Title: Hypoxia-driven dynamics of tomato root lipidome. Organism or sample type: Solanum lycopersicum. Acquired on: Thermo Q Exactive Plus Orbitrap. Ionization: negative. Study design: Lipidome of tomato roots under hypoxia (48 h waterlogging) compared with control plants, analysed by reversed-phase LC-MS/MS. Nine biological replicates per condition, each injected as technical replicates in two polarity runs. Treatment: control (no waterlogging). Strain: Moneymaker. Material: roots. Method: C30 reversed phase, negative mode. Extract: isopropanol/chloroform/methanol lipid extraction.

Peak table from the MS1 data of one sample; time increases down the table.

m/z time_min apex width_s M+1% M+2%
100.9245 5.97 2.6e5 3 - -
131.9144 5.99 2.1e5 7 - -
113.0229 6.00 1.3e5 2 - -
112.9801 6.00 1.2e5 9 - -
115.9598 6.00 7.9e4 5 12 -
158.9896 6.00 7.7e4 4 - -
130.9277 6.01 2.0e5 13 - -
101.9323 6.01 3.4e5 25 - -
114.9327 6.01 2.7e5 4 - -
115.9154 6.01 7.3e4 10 - -
112.9458 6.04 1.0e5 4 - -
112.9804 6.05 1.1e5 11 - -
100.9245 6.06 2.8e5 7 - -
134.8934 6.07 3.4e5 6 - -
144.9164 6.07 7.1e4 13 - -
501.3140 6.07 6.0e4 16 - -
112.9452 6.08 1.2e5 6 - -
158.9098 6.08 6.8e4 12 - -
134.9205 6.11 9.8e4 5 - -
134.8934 6.12 3.6e5 4 - -
158.9896 6.12 8.7e4 7 - -
115.9152 6.12 7.7e4 12 - -
113.9875 6.13 4.0e5 42 - -
117.9177 6.13 3.6e5 14 - -
112.9803 6.13 1.3e5 6 - -
113.0223 6.13 1.1e5 4 - -
158.9674 6.13 8.4e4 10 - -
341.8572 6.14 9.6e4 148 - -
115.9595 6.15 7.7e4 23 - -
113.0234 6.16 1.5e5 8 - -
514.1330 6.17 1.4e5 19 38 -
112.9456 6.17 1.3e5 8 - -
248.9602 6.17 1.2e5 7 - -
255.2328 6.17 7.0e4 7 - -
134.8934 6.17 4.0e5 10 - -
180.9724 6.17 6.8e4 27 - -
134.8933 6.18 3.4e5 2 - -
100.9245 6.18 2.4e5 4 - -
112.9803 6.18 1.3e5 10 - -
112.9449 6.19 1.1e5 2 - -
130.9277 6.20 1.7e5 6 - -
100.9245 6.24 2.1e5 2 - -
144.9164 6.26 7.9e4 16 - -
115.9151 6.26 7.2e4 8 - -
100.9245 6.27 3.0e5 2 - -
118.9228 6.28 5.1e5 6 - -
117.9177 6.28 3.4e5 13 - -
131.9144 6.28 2.5e5 17 - -
134.9205 6.28 1.2e5 13 - -
176.9123 6.28 1.2e5 2 - -
113.0227 6.31 9.8e4 6 - -
144.9164 6.31 8.2e4 20 - -
144.9794 6.31 6.5e4 7 - -
100.9245 6.32 2.7e5 4 - -
115.9151 6.32 8.0e4 11 - -
499.3640 6.34 2.4e5 23 28 -
134.8934 6.35 4.2e5 11 - -
112.9452 6.35 8.6e4 15 - -
144.8655 6.35 7.5e4 14 - -
101.9323 6.36 2.8e5 6 - -
144.9173 6.36 7.5e4 7 - -
144.9775 6.36 6.9e4 11 - -
113.9248 6.37 5.3e5 3 - -
130.9277 6.37 2.0e5 7 - -
114.9327 6.38 2.9e5 46 - -
146.9222 6.38 1.3e5 29 - -
115.8787 6.39 8.4e4 13 - -
113.9250 6.40 5.3e5 4 - -
540.1487 6.40 9.3e4 9 - -
158.9896 6.40 6.4e4 10 - -
112.9809 6.42 8.9e4 10 - -
113.0231 6.43 1.2e5 3 - -
115.9603 6.43 7.1e4 7 - -
144.9790 6.43 6.3e4 5 - -
117.9177 6.44 3.5e5 11 - -
381.1738 6.44 3.1e5 17 22 -
115.9152 6.44 7.8e4 13 - -
158.9677 6.44 5.9e4 11 - -
113.0237 6.45 7.6e4 2 - -
112.9461 6.45 7.5e4 3 - -
176.9123 6.47 6.0e4 3 - -
101.9323 6.47 2.8e5 12 - -
134.9205 6.47 1.1e5 9 - -
113.0226 6.51 1.0e5 4 - -
134.8933 6.54 4.4e5 7 - -
100.9245 6.54 3.0e5 11 - -
131.9143 6.54 2.3e5 14 - -
144.8659 6.54 6.7e4 10 - -
244.8485 6.55 7.0e4 48 - -
130.9277 6.56 1.9e5 11 - -
115.9152 6.56 7.2e4 7 - -
335.9122 6.58 7.6e4 24 - -
213.9179 6.58 6.3e4 20 - -
146.9221 6.58 1.0e5 5 - -
257.9084 6.61 2.1e5 65 - -
134.9205 6.61 1.0e5 4 - -
113.9248 6.62 4.9e5 5 - -
508.3405 6.63 1.6e5 10 34 -
113.0229 6.63 1.0e5 6 - -
115.9591 6.63 7.1e4 12 - -
144.9795 6.64 6.1e4 5 - -
115.8790 6.67 6.7e4 4 - -
112.9454 6.68 6.7e4 4 - -
144.9161 6.69 8.4e4 7 - -
113.0226 6.70 9.8e4 3 - -
144.9777 6.70 6.7e4 5 - -
134.8934 6.71 4.5e5 7 - -
100.9245 6.71 2.9e5 10 - -
118.9228 6.71 4.7e5 13 - -
112.9804 6.71 8.7e4 15 - -
115.9151 6.71 8.3e4 15 - -
117.9239 6.73 1.0e5 6 - -
112.9454 6.73 8.5e4 4 - -
144.8656 6.73 7.2e4 4 - -
134.8934 6.76 4.7e5 10 - -
144.9282 6.76 9.1e4 123 - -
128.9272 6.76 6.2e4 28 - -
113.0231 6.79 1.2e5 6 - -
144.9790 6.79 7.5e4 6 - -
112.9803 6.79 1.0e5 11 - -
115.9600 6.79 7.6e4 5 - -
115.9155 6.80 8.0e4 9 - -
144.9796 6.83 6.5e4 6 - -
117.9177 6.86 3.8e5 11 - -
112.9456 6.86 9.1e4 6 - -
115.8791 6.86 8.3e4 6 - -
144.8662 6.86 7.1e4 6 - -
149.9357 6.87 5.0e5 24 - -
134.9205 6.87 1.2e5 35 - -
117.9237 6.87 1.0e5 10 - -
144.9164 6.87 8.6e4 16 - -
158.9897 6.87 7.0e4 19 - -
118.9228 6.87 4.8e5 15 - -
101.9323 6.87 3.1e5 19 - -
117.9177 6.94 3.5e5 19 - -
113.0233 6.94 1.3e5 3 - -
112.9803 6.94 1.2e5 15 - -
115.9591 6.94 8.2e4 6 16 -
144.9777 6.94 7.0e4 3 - -
100.9245 6.95 2.8e5 8 - -
113.0222 6.95 1.1e5 4 - -
414.1716 6.95 9.2e4 7 - -
158.9896 6.95 8.0e4 5 - -
856.5345 6.95 7.4e4 32 55 -
118.9314 6.95 5.8e4 79 - -
112.9461 6.96 9.1e4 6 - -
465.3043 6.96 6.9e4 9 33 -
156.9799 6.98 4.7e5 95 - -
131.9143 6.98 2.5e5 27 - -
130.9277 6.98 2.2e5 33 - -
112.9451 6.98 1.0e5 11 - -
115.8786 6.98 8.4e4 11 - -
144.8655 6.98 7.3e4 11 - -
134.8934 6.99 4.8e5 10 - -
121.0281 6.99 1.3e5 75 - -
101.9227 6.99 9.0e4 65 - -
158.9897 6.99 7.8e4 63 - -
101.9323 6.99 3.0e5 9 - -
112.9804 6.99 1.1e5 11 - -
144.9165 6.99 8.9e4 7 - -
115.9150 6.99 8.6e4 16 - -
158.9675 6.99 6.3e4 17 - -
149.9357 7.00 5.2e5 8 - -
118.9229 7.00 4.9e5 7 - -
100.9245 7.03 2.7e5 10 - -
115.9605 7.04 6.9e4 10 - -
134.8934 7.07 4.6e5 11 - -
144.9793 7.09 6.4e4 3 - -
149.9357 7.14 4.9e5 20 - -
144.9164 7.14 9.3e4 27 - -
112.9803 7.14 8.5e4 11 - -
115.9156 7.14 8.0e4 18 - -
768.4821 7.14 6.5e4 12 36 -
179.8914 7.14 6.1e4 29 - -
115.9592 7.15 8.1e4 3 - -
100.9245 7.17 2.7e5 8 - -
113.9249 7.18 5.0e5 6 - -
118.9228 7.18 4.8e5 12 - -
561.3796 7.18 1.3e5 8 38 -
115.9154 7.18 7.9e4 8 - -
113.0234 7.19 1.1e5 4 - -
115.9602 7.19 6.6e4 4 - -
112.9458 7.23 7.8e4 6 - -
115.8794 7.23 7.2e4 6 - -
142.9278 7.25 5.4e5 7 - -
144.9795 7.25 6.5e4 4 - -
112.9800 7.27 8.3e4 12 - -
118.9229 7.27 4.6e5 5 - -
134.8934 7.28 4.3e5 10 - -
100.9245 7.31 2.5e5 2 - -
113.9249 7.32 5.3e5 6 - -
113.0228 7.34 1.1e5 5 - -
147.9200 7.35 1.1e5 144 - -
118.9229 7.36 4.8e5 10 - -
115.9150 7.36 8.7e4 8 - -
101.9400 7.37 1.3e5 113 - -
114.9327 7.38 3.2e5 43 - -
131.9143 7.38 2.8e5 8 - -
100.9245 7.40 2.8e5 5 - -
118.9314 7.42 5.9e4 58 - -
117.9177 7.45 3.9e5 16 - -
112.9804 7.45 9.1e4 11 - -
115.9150 7.45 9.1e4 10 - -
116.9237 7.49 5.9e4 20 - -
115.9606 7.51 7.0e4 5 - -
144.9800 7.51 5.9e4 5 - -
100.9245 7.52 2.8e5 3 - -
134.8934 7.52 3.5e5 4 - -
112.9802 7.52 8.6e4 8 - -
113.0238 7.52 7.0e4 2 - -
117.9177 7.55 4.0e5 6 - -
101.9323 7.55 3.4e5 35 - -
134.9206 7.55 1.4e5 24 - -
112.9451 7.55 9.0e4 6 - -
133.9223 7.56 5.0e5 99 - -
605.4061 7.56 2.2e5 18 33 -
144.9163 7.56 1.0e5 16 - -
144.8655 7.56 8.1e4 6 - -
144.9173 7.56 7.0e4 6 - -
158.9679 7.56 6.4e4 10 - -
130.9277 7.57 2.3e5 32 - -
173.9253 7.57 1.8e5 115 - -
101.9227 7.57 9.1e4 33 - -
149.9357 7.59 4.6e5 26 - -
131.9144 7.60 2.7e5 35 - -
113.0228 7.61 1.2e5 5 - -
115.9592 7.61 8.7e4 7 15 -
144.9779 7.61 7.7e4 7 - -
117.9177 7.62 3.7e5 20 - -
112.9803 7.65 9.6e4 14 - -
144.8667 7.66 6.9e4 3 - -
115.9155 7.68 7.0e4 10 - -
580.3621 7.69 2.2e5 12 35 -
113.0228 7.69 1.1e5 2 - -
115.9592 7.69 7.0e4 3 - -
130.9277 7.70 1.8e5 2 - -
522.3565 7.70 1.6e5 10 32 -
449.3637 7.73 8.0e4 7 41 -
115.9152 7.74 7.3e4 5 - -
858.5503 7.75 1.9e5 16 48 18
130.9277 7.75 1.8e5 3 - -
112.9804 7.75 1.0e5 13 - -
112.9461 7.75 9.1e4 5 - -
115.8798 7.75 7.0e4 5 - -
144.8669 7.75 6.3e4 5 - -
113.0228 7.78 1.2e5 3 - -
115.9598 7.78 7.2e4 6 - -
115.9155 7.78 6.7e4 6 - -
144.9785 7.78 6.5e4 12 - -
130.9277 7.79 1.9e5 4 - -
118.9229 7.80 4.4e5 12 - -
113.0234 7.84 1.2e5 2 - -
134.8934 7.84 3.7e5 3 - -
130.9277 7.84 1.7e5 2 - -
113.9249 7.86 5.1e5 3 - -
113.9875 7.86 3.1e5 12 - -
112.9803 7.86 1.2e5 13 - -
144.9165 7.86 8.3e4 13 - -
112.9449 7.87 9.5e4 7 - -
115.8785 7.87 7.4e4 7 - -
144.8651 7.87 6.2e4 7 - -
130.9277 7.88 2.1e5 9 - -
770.4981 7.88 1.2e5 19 - -
113.0226 7.88 1.2e5 3 - -
100.9245 7.90 2.4e5 3 - -
115.9605 7.91 6.3e4 9 - -
771.5013 7.92 6.3e4 18 - -
144.9169 7.92 7.5e4 12 - -
119.9230 7.92 6.3e4 16 - -
840.5398 7.92 5.9e4 14 - -
149.9357 7.93 4.1e5 4 - -
113.0236 7.94 1.2e5 7 - -
327.2906 7.95 8.0e4 9 - -
144.9167 7.95 7.9e4 8 - -
115.8793 7.97 7.2e4 4 - -
112.9452 7.98 1.2e5 11 - -
729.1781 7.98 7.0e4 5 51 37
144.8669 7.98 6.1e4 5 - -
112.9802 7.99 1.3e5 11 - -
115.9150 7.99 8.4e4 18 - -
832.5349 8.01 6.1e4 10 - -
144.9167 8.02 8.6e4 7 - -
149.9357 8.02 4.1e5 6 - -
117.9177 8.02 3.1e5 6 - -
101.9323 8.02 3.0e5 51 - -
113.0228 8.02 1.5e5 4 - -
112.9808 8.02 1.1e5 5 - -
115.9592 8.02 7.4e4 4 - -
144.9780 8.02 6.6e4 4 - -
669.4587 8.03 1.6e5 6 34 9
100.9245 8.05 2.4e5 13 - -
101.9227 8.06 7.5e4 80 - -
228.9054 8.06 6.0e4 36 - -
158.9897 8.08 9.5e4 5 - -
115.9156 8.08 6.4e4 10 - -
113.0227 8.10 1.5e5 3 - -
134.8933 8.14 4.8e5 4 - -
121.0281 8.14 1.5e5 69 - -
112.9802 8.16 1.3e5 14 - -
113.0238 8.16 1.3e5 3 - -
158.9896 8.16 8.6e4 10 - -
115.9153 8.16 7.1e4 7 - -
115.9157 8.16 6.5e4 5 - -
149.9357 8.17 4.2e5 15 - -
176.9123 8.17 6.4e4 7 - -
131.9143 8.18 2.3e5 12 - -
112.9453 8.18 1.4e5 9 - -
144.8656 8.18 6.2e4 9 - -
113.0238 8.20 1.1e5 3 - -
144.9165 8.24 7.7e4 19 - -
131.9144 8.25 2.2e5 25 - -
117.9177 8.25 3.2e5 31 - -
113.0228 8.25 1.5e5 3 - -
271.0160 8.25 7.2e4 14 - -
333.8559 8.25 7.0e4 21 - -
184.8889 8.25 6.1e4 34 - -
130.9277 8.26 2.1e5 31 - -
280.8982 8.26 1.1e5 13 - -
542.1644 8.26 9.9e4 11 - -
115.9151 8.26 7.9e4 10 - -
135.8936 8.26 7.0e4 57 - -
144.9793 8.26 6.6e4 11 - -
336.8556 8.27 1.0e5 20 - -
115.9236 8.27 7.8e4 80 - -
334.8547 8.27 7.4e4 16 - -
428.1870 8.28 3.4e5 13 30 -
383.1895 8.28 3.2e5 13 23 -
100.9245 8.28 2.7e5 3 - -
248.9602 8.28 1.7e5 13 - -
112.9459 8.28 1.2e5 15 - -
117.9238 8.28 1.1e5 68 - -
190.8875 8.28 9.6e4 35 - -
158.9674 8.28 8.0e4 11 - -
115.8793 8.28 7.9e4 7 - -
593.4059 8.29 1.5e5 7 38 -
158.9812 8.29 6.6e4 23 - -
113.9249 8.30 5.2e5 6 - -
114.9327 8.30 2.8e5 72 - -
160.9782 8.30 1.3e5 33 - -
158.9101 8.30 6.4e4 5 - -
142.9278 8.31 5.0e5 64 - -
222.8777 8.31 3.8e5 17 - -
112.9802 8.31 1.5e5 16 - -
134.9206 8.31 1.2e5 101 - -
158.9676 8.31 7.7e4 6 - -
144.9164 8.31 7.6e4 9 - -
187.8880 8.31 6.2e4 35 - -
216.8791 8.32 1.9e5 32 - -
221.8783 8.32 1.4e5 20 - -
224.8798 8.32 1.4e5 21 - -
158.9896 8.32 8.3e4 11 - -
188.8869 8.33 7.5e4 15 - -
220.8770 8.34 2.4e5 21 - -
113.0232 8.34 1.5e5 4 - -
218.8774 8.34 1.3e5 30 - -
115.9601 8.34 7.3e4 11 - -
115.9154 8.34 7.2e4 12 - -
158.9813 8.34 6.8e4 12 - -
159.0395 8.34 6.2e4 15 - -
219.8781 8.35 2.1e5 29 - -
112.9804 8.36 1.3e5 7 - -
261.9141 8.37 7.6e4 20 - -
112.9447 8.41 1.1e5 2 - -
149.9357 8.42 3.8e5 2 4 -
113.0236 8.43 1.2e5 2 - -
149.9357 8.44 4.3e5 7 - -
115.9153 8.45 5.9e4 12 - -
113.0229 8.46 1.5e5 3 - -
112.9803 8.46 1.3e5 9 - -
624.4247 8.48 2.3e5 18 33 -
113.0239 8.49 7.5e4 4 - -
619.4216 8.51 2.3e5 19 41 -
146.9223 8.51 1.2e5 17 - -
130.9277 8.56 1.5e5 5 - -
113.0227 8.56 1.5e5 4 - -
134.8934 8.57 4.2e5 13 - -
113.9249 8.57 4.0e5 13 - -
100.9245 8.58 2.2e5 2 - -
112.9803 8.58 1.3e5 14 - -
100.9245 8.61 2.0e5 2 - -
837.4829 8.61 1.7e5 6 55 16
134.8934 8.63 3.8e5 6 - -
115.9151 8.63 6.8e4 11 - -
149.9357 8.64 4.1e5 8 - -
303.8984 8.64 3.4e5 28 26 7
853.4874 8.64 3.0e5 5 54 17
199.8503 8.64 2.5e5 30 24 7
257.9085 8.64 1.2e5 29 - -
112.9451 8.64 1.2e5 9 - -
160.9344 8.64 1.1e5 33 - -
144.9164 8.64 6.3e4 18 - -
330.8569 8.64 6.0e4 31 - -
115.8786 8.64 5.9e4 13 - -
112.9806 8.65 1.4e5 12 - -
333.8560 8.65 7.8e4 26 - -
144.9175 8.65 6.6e4 10 - -
260.8990 8.66 7.8e4 30 - -
834.5504 8.69 1.3e5 12 59 -
113.0228 8.70 1.7e5 8 - -
334.8546 8.71 6.7e4 32 - -
